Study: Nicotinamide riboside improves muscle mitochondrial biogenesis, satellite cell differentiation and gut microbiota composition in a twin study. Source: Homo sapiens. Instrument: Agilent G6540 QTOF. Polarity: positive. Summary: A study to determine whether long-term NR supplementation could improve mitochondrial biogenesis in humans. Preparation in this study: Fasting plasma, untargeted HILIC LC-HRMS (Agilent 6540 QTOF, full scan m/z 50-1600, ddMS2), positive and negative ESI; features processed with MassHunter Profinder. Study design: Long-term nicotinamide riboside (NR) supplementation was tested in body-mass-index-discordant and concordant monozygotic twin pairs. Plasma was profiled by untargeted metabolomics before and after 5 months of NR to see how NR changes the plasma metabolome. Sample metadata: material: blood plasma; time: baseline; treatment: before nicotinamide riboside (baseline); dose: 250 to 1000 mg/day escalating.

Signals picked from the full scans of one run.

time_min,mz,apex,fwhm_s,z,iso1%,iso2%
2.31,468.305,5.3e2,4,-,-,-
2.31,242.224,4.2e2,9,-,-,-
2.32,212.144,1.1e3,20,-,-,-
2.32,391.283,8.4e2,9,-,-,-
2.32,522.357,5.7e2,9,-,-,-
2.32,410.345,5.0e2,17,-,-,-
2.32,566.566,4.8e2,8,-,-,-
2.32,708.496,4.7e2,9,-,-,-
2.32,224.177,3.9e2,3,-,-,-
2.32,172.100,3.8e2,7,-,-,-
2.33,488.280,1.1e3,4,-,-,-
2.33,688.520,5.6e2,15,-,-,-
2.33,440.385,5.4e2,13,-,-,-
2.33,510.264,4.7e2,4,-,-,-
2.33,396.357,4.2e2,7,-,-,-
2.34,466.299,2.2e3,6,1,47,-
2.34,116.081,5.6e2,4,-,-,-
2.34,472.376,4.5e2,6,-,-,-
2.34,344.229,4.2e2,11,-,-,-
2.35,484.304,6.9e2,6,-,-,-
2.35,136.049,3.9e2,20,-,-,-
2.36,168.120,7.9e2,5,-,-,-
2.36,257.223,5.3e2,9,-,-,-
2.36,213.146,5.2e2,5,-,-,-
2.36,784.578,4.8e2,15,-,-,-
2.36,585.480,4.3e2,15,-,-,-
2.37,250.143,1.1e3,4,-,-,-
2.37,406.329,4.0e2,10,-,-,-
2.38,396.347,4.4e2,5,-,-,-
2.39,522.352,9.4e2,6,1,23,-
2.40,243.288,1.1e3,6,-,-,-
2.40,484.409,4.4e2,2,-,-,-
2.40,601.471,4.4e2,21,-,-,-
2.41,227.173,1.5e3,10,-,-,-
2.41,155.081,7.3e2,4,-,-,-
2.41,385.352,6.5e2,11,-,-,-
2.41,139.050,5.9e2,9,-,-,-
2.41,156.113,4.3e2,24,-,-,-
2.41,518.319,4.1e2,10,-,-,-
2.41,665.453,4.0e2,11,-,-,-
